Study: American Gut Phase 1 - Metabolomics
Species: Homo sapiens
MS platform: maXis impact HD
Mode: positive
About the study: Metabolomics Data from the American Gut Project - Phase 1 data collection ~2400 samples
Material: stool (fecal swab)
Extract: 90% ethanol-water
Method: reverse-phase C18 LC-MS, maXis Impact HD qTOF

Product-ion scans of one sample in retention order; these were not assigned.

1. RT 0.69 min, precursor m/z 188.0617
mz,intensity
105.9267,32
107.9511,30
141.9823,48
145.9545,30
153.9573,36
159.9726,27
163.0252,25
163.9390,100
165.0685,44
172.9677,23
178.9861,23
181.9611,75
182.9491,34
185.0687,38

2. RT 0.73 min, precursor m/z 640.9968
mz,intensity
164.9570,16
227.0249,17
320.8952,18
372.7601,18
398.9696,20
426.8249,27
437.9538,21
440.3885,22
451.9275,35
504.0643,25
538.0168,17
602.0320,90
621.9995,17
641.0062,100

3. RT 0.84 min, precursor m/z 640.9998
mz,intensity
194.0180,11
269.9711,12
357.0182,12
371.9589,16
386.8261,12
435.9897,13
438.7982,11
472.8844,11
480.0024,11
480.9867,11
561.7607,14
561.9931,11
602.0211,48
641.0037,100

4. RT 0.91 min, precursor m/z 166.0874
mz,intensity
74.9508,5
84.9606,6
95.0173,6
107.0433,6
120.0796,100
149.0661,13
162.0049,13
166.0881,17

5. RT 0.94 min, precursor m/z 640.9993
mz,intensity
112.9950,57
252.8413,63
277.0903,41
359.8711,48
389.9638,57
413.1617,48
457.9570,50
489.2707,48
493.9522,57
516.9345,50
520.8298,50
544.4151,57
551.2542,57
602.0338,100

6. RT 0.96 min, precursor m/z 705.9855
mz,intensity
269.9992,6
350.8670,7
429.2430,8
518.0634,9
602.0270,10
602.4498,8
626.2473,7
639.9404,6
643.7137,7
644.0078,100
645.0019,19
655.0154,8
686.1602,10
705.9827,28

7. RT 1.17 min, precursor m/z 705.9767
mz,intensity
86.0953,9
263.9623,9
265.9518,12
288.9479,11
371.8729,7
423.2513,7
519.9835,9
602.0285,30
603.0135,9
644.0148,100
644.1578,9
645.0068,20
665.7867,9
705.9795,53

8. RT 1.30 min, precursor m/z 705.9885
mz,intensity
220.9668,8
232.9267,8
242.9952,8
351.9658,12
422.1267,11
582.0425,12
602.0134,19
617.9747,11
644.0103,100
644.8303,8
645.0060,47
645.1904,8
646.0217,9
705.9862,82

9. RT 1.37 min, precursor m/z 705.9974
mz,intensity
84.0766,8
250.9802,8
254.9256,7
310.9905,8
311.1700,9
331.9435,9
455.9935,8
582.0176,11
602.0076,33
622.0248,15
643.8764,8
644.0120,100
644.9869,9
693.1306,8

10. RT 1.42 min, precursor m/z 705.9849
mz,intensity
267.9370,6
396.8113,6
444.8836,6
485.9447,6
518.6542,9
521.9956,6
540.0088,6
582.0209,9
602.0272,13
644.0079,100
645.0106,10
666.9697,7
688.9711,6
705.9779,54

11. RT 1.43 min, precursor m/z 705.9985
mz,intensity
84.9592,16
86.0933,9
278.0914,9
387.0161,9
432.9606,7
455.9885,8
528.7213,7
562.0142,11
582.0143,15
591.0734,8
602.0175,10
643.9459,7
644.0112,100
645.0061,20

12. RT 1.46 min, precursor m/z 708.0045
mz,intensity
88.0905,11
292.9265,9
366.7470,10
371.9742,9
393.9674,17
582.0247,13
602.0269,21
637.2438,8
637.9844,16
644.0018,13
645.0228,20
703.9910,11
705.9313,9
705.9817,100
